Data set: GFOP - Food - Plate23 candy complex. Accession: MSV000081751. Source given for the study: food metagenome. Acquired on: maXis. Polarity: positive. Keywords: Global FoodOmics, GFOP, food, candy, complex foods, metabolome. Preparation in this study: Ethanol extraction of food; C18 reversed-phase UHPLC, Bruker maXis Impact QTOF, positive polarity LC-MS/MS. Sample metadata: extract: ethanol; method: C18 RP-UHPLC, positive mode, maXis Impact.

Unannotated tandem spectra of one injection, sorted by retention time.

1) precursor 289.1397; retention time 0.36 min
mz,intensity
175.0856,100
217.0957,80
189.1017,71
289.1405,69
133.0754,52
163.0872,48
147.0913,46
271.1282,46
235.1063,40
145.0761,38
193.0973,34
205.0965,28
253.1181,28
127.0389,25
161.1073,24
135.0921,24
211.1079,21
181.0963,21
191.0807,21
121.0753,21
159.0921,19
187.0865,19
199.1054,19
223.1085,18
207.1136,18
177.0995,17
161.0703,16
149.0713,15

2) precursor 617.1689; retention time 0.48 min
mz,intensity
617.1683,100
540.0069,96
558.0176,32
455.1160,32
477.9891,29
393.9689,27
475.9948,23
455.9862,17
413.9749,15
351.9595,11
415.9704,10
331.9521,9
311.9481,7
289.9408,7
311.0754,6
456.1177,6
276.1448,6
287.9505,5
457.9832,5
293.0625,5
365.0995,5
395.9608,4
291.9406,4
333.9460,4
391.9685,4
519.9953,4
407.1489,3
352.9445,3

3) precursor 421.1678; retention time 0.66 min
mz,intensity
421.1673,100
242.0995,15
365.1076,4

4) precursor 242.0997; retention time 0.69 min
mz,intensity
181.0720,100
138.0648,34
237.0289,22
182.0759,9
163.0604,7
137.0803,6
122.0590,5
113.0372,5
212.0312,5
84.0810,5
158.0130,4
146.0291,4
98.9738,4
238.0339,4
110.0679,4
139.9977,4
97.9900,4
242.0975,4
137.0281,4
219.0250,4

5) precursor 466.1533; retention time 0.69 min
mz,intensity
466.1546,100
181.0712,85
417.0952,23
403.1042,21
273.0536,14
289.1254,9
182.0736,9
404.1084,7
138.0664,7
292.0879,7
237.0298,6
255.0393,6
297.0484,5
421.1228,5
274.0563,4
422.1199,4
399.0940,4
317.0820,4
435.1074,3
225.0372,3
283.0707,3
154.0250,3
386.0943,3

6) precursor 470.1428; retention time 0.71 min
mz,intensity
181.0716,100
417.0951,40
273.0515,24
255.0394,10
403.1071,10
405.1040,8
182.0741,8
399.0856,8
418.0964,7
138.0653,7
237.0297,6
421.1162,6
423.1116,5
435.1073,4
297.0505,4
219.0177,2

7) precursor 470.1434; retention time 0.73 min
mz,intensity
181.0719,100
417.0963,32
273.0510,24
403.1050,11
255.0395,10
138.0662,9
399.0857,7
405.1013,7
237.0296,7
418.0963,7
182.0744,6
423.1130,6
421.1172,5
435.1061,5
297.0511,3
274.0500,2
219.0223,2

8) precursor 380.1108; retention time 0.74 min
mz,intensity
203.0537,100
181.0717,81
273.0498,47
255.0403,27
221.0639,13
237.0308,13
138.0654,13
182.0751,8
274.0516,5
219.0197,5
374.0945,3
137.0826,3
163.0605,3
204.0550,3
256.0397,2
216.1269,2
238.0345,2

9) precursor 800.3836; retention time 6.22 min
mz,intensity
554.2882,100
335.2582,98
555.2944,36
536.2726,23
584.2969,21
336.2639,20
152.0707,18
188.0882,11
220.0329,11
602.3105,10
800.3818,9
140.0716,9
122.0615,8
294.0710,8
170.0819,8
556.3054,7
476.2828,6
585.3007,6
764.3629,6
537.2878,6
350.1414,5
337.2640,5
368.1542,4
566.2885,4

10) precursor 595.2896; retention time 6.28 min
mz,intensity
335.2586,100
336.2620,22
155.0097,17
121.0996,8
261.0410,8
261.2204,7
95.0858,7
98.9838,6
107.0864,5
337.2646,4
149.1317,4
317.2437,4
335.0732,4
147.1183,4
437.1944,3
119.0847,3
173.0199,3
135.1145,3
262.2277,3
93.0682,3
109.1021,3
175.1418,3
336.0717,3
123.1172,3
109.0268,2
161.1322,2

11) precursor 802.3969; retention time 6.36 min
mz,intensity
337.2739,100
338.2773,24
220.0378,23
556.3051,10
152.0713,6
250.0489,6
268.0599,4
430.1082,4
557.3057,3
466.1331,3
448.1171,3
221.0400,3
766.3853,3
802.4039,3
339.2806,3
604.3201,2
586.3119,2

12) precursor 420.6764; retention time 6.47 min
mz,intensity
239.9946,100
188.0933,83
258.0045,80
415.0314,56
337.2728,56
221.9837,54
337.2025,49
296.0214,44
192.9576,44
294.0050,42
306.0090,41
154.9391,41
246.9892,37
172.9520,35
350.0365,35
228.9793,30
190.9583,25
314.0335,21
136.9282,20
275.9966,19
227.9898,19
282.0024,19
210.9697,18
324.0153,17
209.9801,16

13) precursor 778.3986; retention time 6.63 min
mz,intensity
313.2736,100
532.3047,95
533.3085,26
152.0706,26
314.2775,21
514.2935,19
562.3137,16
580.3271,12
220.0375,10
188.0913,10
742.3786,9
140.0699,8
778.4012,8
294.0736,7
184.0734,7
534.3109,6
122.0587,6
454.2939,5
515.2999,5
170.0802,4
563.3206,4
134.0595,4
206.1035,3
153.0733,3
581.3254,3
368.1524,3
250.0486,3
350.1436,3

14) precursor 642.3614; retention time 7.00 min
mz,intensity
339.2892,100
188.0917,40
340.2933,33
558.3203,29
206.1040,14
140.0698,12
294.0716,12
606.3425,10
559.3234,10
540.3046,9
463.2236,8
170.0834,8
642.3564,7
489.1529,7
152.0661,6
492.2967,5

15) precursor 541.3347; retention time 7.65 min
mz,intensity
541.3353,100
487.2811,19
104.1071,5
184.0754,4

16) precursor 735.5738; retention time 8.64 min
mz,intensity
379.2821,100
184.0726,36
380.2826,23
381.2846,3
599.5063,2

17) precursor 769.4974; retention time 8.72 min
mz,intensity
195.0033,100
184.0723,84
769.4902,23
575.5042,17
599.5074,14
196.0733,13
146.9812,9
597.4959,9
629.5435,9
767.5428,9
600.5201,8
164.0084,7
723.4869,7
630.5661,7
766.5380,7
721.4994,7
603.5407,7
625.5087,6
626.5202,6
576.5165,5
263.2367,5

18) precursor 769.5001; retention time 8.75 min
mz,intensity
195.0026,100
184.0734,73
769.4994,26
575.5012,25
597.4827,21
146.9825,17
766.5388,14
599.5092,13
625.5190,12
767.5515,9
603.5238,9
164.0097,9
576.5145,9
577.5151,8
598.4914,8
629.5529,8
723.4895,8
600.5015,7
601.5126,6
758.5552,6
196.0701,5
263.2393,5

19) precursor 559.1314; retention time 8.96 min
mz,intensity
559.1336,100
357.0739,16
225.0567,12
301.0645,12
223.0624,8
299.0570,7
287.0104,6
224.0654,6
227.0367,5
285.0093,5
358.0707,5
373.1016,5
300.0635,5
226.0703,5

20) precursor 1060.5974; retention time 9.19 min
mz,intensity
595.4704,100
596.4769,42
220.0374,17
814.5010,16
466.1273,11
815.5027,10
597.4805,8
1060.6085,5
268.0591,5
816.5037,4
122.0578,4
806.5585,4
152.0689,4
844.5104,4
780.5380,3
862.5176,3
250.0426,3
808.5776,3
448.1111,3
142.0248,3
146.9827,3
184.0731,3
188.0904,2
1042.5775,2
221.0378,2
554.2865,2

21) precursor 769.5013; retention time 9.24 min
mz,intensity
195.0024,100
184.0726,64
599.5024,48
601.5097,28
629.5463,27
769.4985,25
600.4998,24
164.0078,24
766.5349,20
603.5366,17
597.4896,14
575.5079,14
576.5079,14
625.5110,13
196.0733,11
626.5179,10
723.4930,9
767.5433,9
263.2344,8
337.2794,8
630.5815,7
598.4863,6
604.5383,6
137.1306,6
120.9649,6
602.5187,6
163.1440,6
185.0720,6

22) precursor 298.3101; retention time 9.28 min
mz,intensity
298.3109,100
102.0931,10
116.1055,3

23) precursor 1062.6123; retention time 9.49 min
mz,intensity
597.4876,100
598.4917,42
816.5157,16
220.0363,13
599.4939,9
466.1324,9
817.5189,8
152.0703,7
1062.6146,6
430.1117,4
250.0459,4
448.1240,3
1026.5936,3
846.5262,3
864.5388,3
268.0585,2
818.5201,2
1044.5988,2
1027.5924,2

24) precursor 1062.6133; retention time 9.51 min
mz,intensity
597.4876,100
598.4914,40
816.5172,16
220.0363,13
599.4955,9
817.5228,8
466.1319,8
1062.6149,7
152.0702,4
448.1219,4
250.0471,4
430.1125,3
846.5228,3
268.0573,2
1026.5859,2
864.5421,2
1044.6008,2

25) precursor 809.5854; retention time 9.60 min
mz,intensity
146.9816,100
184.0730,65
749.5103,52
625.5172,44
806.5628,42
623.4969,32
747.4910,27
809.5881,26
603.5330,22
807.5684,21
750.5136,16
601.5161,13
624.4996,13
86.0965,12
626.5229,12
748.4962,11
604.5384,9
622.4886,9
805.5508,8
746.4756,7
600.5078,7
467.2525,7
164.9926,6
602.5222,5
502.3305,5
751.5145,4
621.4843,4
265.2477,4

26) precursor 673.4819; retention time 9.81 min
mz,intensity
575.5013,100
184.0732,85
576.5087,40
671.4904,22
573.4904,16
239.2353,15
263.2372,14
577.5188,14
109.1022,11
155.0114,11
185.0756,9
135.1173,9
313.2774,8
574.4895,7
578.5101,6
337.2732,5
184.0437,5

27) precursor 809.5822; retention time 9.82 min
mz,intensity
184.0734,100
146.9811,56
749.5072,34
625.5165,31
809.5817,23
806.5652,18
750.5102,15
747.4899,13
626.5217,12
623.5008,12
603.5323,11
807.5660,10
624.5051,9
748.5004,8
604.5396,6
601.5215,4
185.0758,4
467.2535,3
504.3521,3
751.5100,3
86.0963,3
627.5288,3
622.4877,3
602.5203,2
147.9816,2
265.2513,2
502.3290,2
575.5143,2

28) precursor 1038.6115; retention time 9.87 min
mz,intensity
573.4886,100
574.4908,39
792.5173,16
220.0363,14
793.5214,9
575.4957,9
466.1341,8
152.0710,6
1038.6135,6
250.0471,4
448.1218,3
822.5298,3
268.0560,3
430.1100,3
1002.5914,2
1020.6019,2

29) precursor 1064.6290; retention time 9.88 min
mz,intensity
599.5043,100
600.5074,43
818.5331,16
220.0371,14
601.5106,8
819.5374,8
466.1335,7
1064.6281,6
152.0702,5
250.0474,4
448.1219,4
848.5466,3
263.2362,3
430.1104,3
1028.6078,3
268.0583,2
866.5527,2
1046.6165,2
820.5397,2

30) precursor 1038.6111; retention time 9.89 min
mz,intensity
573.4883,100
574.4933,38
792.5207,14
220.0371,14
575.4931,9
793.5217,8
466.1336,7
1038.6163,6
250.0465,4
152.0691,4
448.1245,3
822.5271,3
430.1078,3
794.5246,2
1020.6052,2
1002.5826,2

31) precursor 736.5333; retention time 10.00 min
mz,intensity
736.5336,100
184.0738,9
601.5203,2
597.4869,1
717.4531,1
482.3084,1
339.2908,1
619.4695,1
575.4998,1
306.2811,1
308.2891,1
734.5615,1
620.4807,1
599.4937,1
733.5923,1
137.1332,1
598.4881,1
120.9688,1
262.2549,1
164.0064,1
733.5056,1
185.0822,1

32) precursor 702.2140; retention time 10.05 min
mz,intensity
355.0697,100
184.0725,93
299.0616,61
359.0292,51
223.0641,50
356.0704,39
285.0117,38
601.5182,34
371.1022,25
357.0686,22
225.0433,21
429.0868,19
300.0622,17
602.5276,17
360.0267,17
341.0184,15
224.0636,14
281.0526,14
297.0820,13
167.0556,11
149.0450,10
563.4987,9
286.0104,9
287.0055,8
339.2893,8
603.5286,8
361.0254,7
372.1010,7

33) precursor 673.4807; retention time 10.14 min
mz,intensity
184.0732,100
575.5018,41
576.5085,19
573.4860,14
577.5187,8
239.2363,6
155.0104,4
313.2735,4
185.0764,4
123.1154,4
337.2746,3
263.2370,3
147.1182,3
671.4946,3
574.5027,3

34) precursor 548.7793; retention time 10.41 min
mz,intensity
479.3667,100
323.9802,50
298.3403,47
522.0540,44
149.1329,39

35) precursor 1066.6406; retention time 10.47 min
mz,intensity
601.5190,100
602.5242,46
220.0372,19
820.5518,19
488.1135,15
821.5531,12
1063.6132,12
603.5293,11
390.1391,10
250.0476,7
1062.6078,7
466.1321,6
1066.6417,6
470.1020,5
1064.6161,5
822.5540,5
489.1143,4
448.1204,4
290.0390,4
575.5044,3
391.1372,3
599.4995,3
268.0583,3
1048.6417,3
850.5586,2
851.5574,2
1049.6300,2
188.0951,2

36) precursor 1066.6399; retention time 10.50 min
mz,intensity
601.5195,100
602.5236,36
820.5481,19
220.0371,17
488.1162,16
1063.6141,12
821.5502,11
603.5240,11
466.1320,11
1062.6162,10
390.1389,7
290.0408,6
1066.6489,6
1064.6113,4
250.0468,4
489.1174,4
448.1222,3
1048.6357,3
850.5646,3
470.1001,3
599.5091,3
305.0840,3
268.0603,3
329.0813,2
430.1124,2
822.5593,2
265.2544,2
188.0918,2

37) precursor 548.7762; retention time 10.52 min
mz,intensity
359.9998,100

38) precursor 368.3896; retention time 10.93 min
mz,intensity
368.3889,100
102.0936,4

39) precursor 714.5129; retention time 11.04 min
mz,intensity
573.4896,100
645.5427,48
574.4883,40
711.5528,36
712.5571,23
646.5488,23
575.4940,10
711.4482,10
239.2344,10
95.0825,9
599.5013,7
621.4875,6
647.5521,6
111.1151,5
135.1171,5

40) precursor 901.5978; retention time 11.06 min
mz,intensity
901.5964,100
601.5201,17
602.5287,7
326.0624,7
575.5069,6
290.0389,5
591.3647,4
765.5126,4
417.2503,3
649.4296,3
206.0227,3
87.0437,3
203.1320,2

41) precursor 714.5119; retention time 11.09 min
mz,intensity
573.4864,100
574.4913,41
645.5466,35
711.5543,24
646.5437,20
712.5595,17
575.4959,11
599.5101,10
647.5409,8
261.2254,7
577.5139,6
313.2782,5
461.2073,5
135.1118,5
621.4852,5
711.4286,5
304.2591,4
401.2040,4

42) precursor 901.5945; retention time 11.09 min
mz,intensity
901.5932,100
601.5217,34
326.0604,24
575.5110,7
290.0409,6
287.1863,4
602.5150,4
308.0499,4
327.0609,4
597.4859,4
304.0845,4
87.0441,4

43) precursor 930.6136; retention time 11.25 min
mz,intensity
930.6205,100
762.5027,14
164.0062,10
763.5125,6
719.4545,6
649.4305,6
823.5406,4
261.1713,4
621.4772,4
762.4125,3
533.3377,3
707.4509,3
650.4307,3

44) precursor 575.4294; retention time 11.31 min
mz,intensity
575.4306,100
271.1897,12
465.3979,12
293.1699,8
409.3301,7
437.3671,6
573.5002,5
573.3840,5
327.2578,4

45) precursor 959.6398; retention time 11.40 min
mz,intensity
959.6419,100
87.0432,5
957.1537,4
157.1230,4
957.6780,4
823.5436,4
475.2945,3
591.3746,3

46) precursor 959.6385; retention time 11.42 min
mz,intensity
959.6412,100
87.0433,3
475.2947,3
823.5379,3

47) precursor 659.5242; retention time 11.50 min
mz,intensity
659.5229,100
321.2368,4

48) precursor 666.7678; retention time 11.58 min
mz,intensity
666.7706,100
652.0977,10
651.7683,6

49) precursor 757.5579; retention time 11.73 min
mz,intensity
689.5659,100
690.5741,39
184.0726,18
691.5700,15
467.4110,12
489.3895,11
439.3798,9
755.4584,8
461.3655,6
689.4489,6
621.4872,5

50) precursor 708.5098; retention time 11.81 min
mz,intensity
607.3900,100
551.3275,93
663.4556,70
495.2654,66
608.3943,45
664.4561,27
552.3333,27
496.2706,20
609.3961,16
439.2017,13
184.0725,10
665.4536,7
705.7997,6

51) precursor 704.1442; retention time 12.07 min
mz,intensity
690.4621,100
690.1339,86
690.8010,60
641.5030,59
481.3037,42
184.0690,36
701.5329,31
